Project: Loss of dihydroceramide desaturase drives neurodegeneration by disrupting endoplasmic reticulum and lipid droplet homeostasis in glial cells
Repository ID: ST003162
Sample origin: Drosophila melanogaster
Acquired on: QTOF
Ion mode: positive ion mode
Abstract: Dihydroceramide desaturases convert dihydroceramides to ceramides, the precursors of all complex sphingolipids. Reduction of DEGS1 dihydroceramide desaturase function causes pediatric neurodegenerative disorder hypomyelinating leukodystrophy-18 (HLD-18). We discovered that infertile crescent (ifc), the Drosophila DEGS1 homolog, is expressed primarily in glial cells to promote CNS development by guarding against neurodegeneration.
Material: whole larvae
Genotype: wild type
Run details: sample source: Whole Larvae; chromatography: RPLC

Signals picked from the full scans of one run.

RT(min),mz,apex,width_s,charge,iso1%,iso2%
16.28,864.514,2.1e3,11,-,-,-
16.29,865.528,6.9e3,11,1,54,21
16.29,916.526,4.5e3,11,1,59,-
16.29,1504.580,2.0e3,3,2,100,-
16.29,1504.115,1.6e3,4,-,-,-
16.29,97.075,1.6e3,10,-,-,-
16.29,774.555,2.0e3,3,2,78,-
16.30,968.539,1.8e3,5,1,53,-
16.30,673.546,1.7e3,7,-,-,-
16.30,1125.298,1.5e3,3,2,149,-
16.30,1136.293,1.5e3,3,2,112,-
16.30,146.165,1.4e3,4,-,-,-
16.31,1470.049,3.9e3,4,1,103,51
16.31,609.593,1.9e3,16,-,-,-
16.31,1492.035,1.8e3,3,1,137,-
16.31,201.103,1.8e3,4,-,-,-
16.32,1448.067,6.3e3,4,1,85,39
16.32,783.069,2.5e3,7,-,-,-
16.32,1172.340,2.1e3,3,2,146,-
16.32,601.406,1.5e3,3,1,56,-
16.32,773.588,1.4e3,5,-,-,-
16.33,734.471,6.3e3,5,1,33,12
16.33,1043.845,5.5e3,4,1,67,25
16.33,793.560,5.3e3,4,2,94,-
16.33,612.556,3.6e3,5,1,45,-
16.33,545.417,2.2e3,4,-,-,-
16.33,653.573,2.0e3,15,-,-,-
16.33,131.112,1.7e3,4,-,-,-
16.33,391.284,1.4e3,5,-,-,-
16.33,111.091,1.4e3,6,-,-,-
16.34,728.462,4.8e3,8,-,-,-
16.34,85.051,1.6e3,4,-,-,-
16.34,1401.987,4.4e3,5,1,85,39
16.34,540.461,3.9e3,7,-,-,-
16.34,1423.969,1.4e3,3,1,74,-
16.35,652.570,7.1e3,21,-,-,-
16.35,1542.144,6.3e3,7,1,94,57
16.35,511.436,6.3e3,5,1,38,-
16.35,777.611,5.5e3,7,1,44,17
16.35,1519.058,1.4e3,7,-,-,-
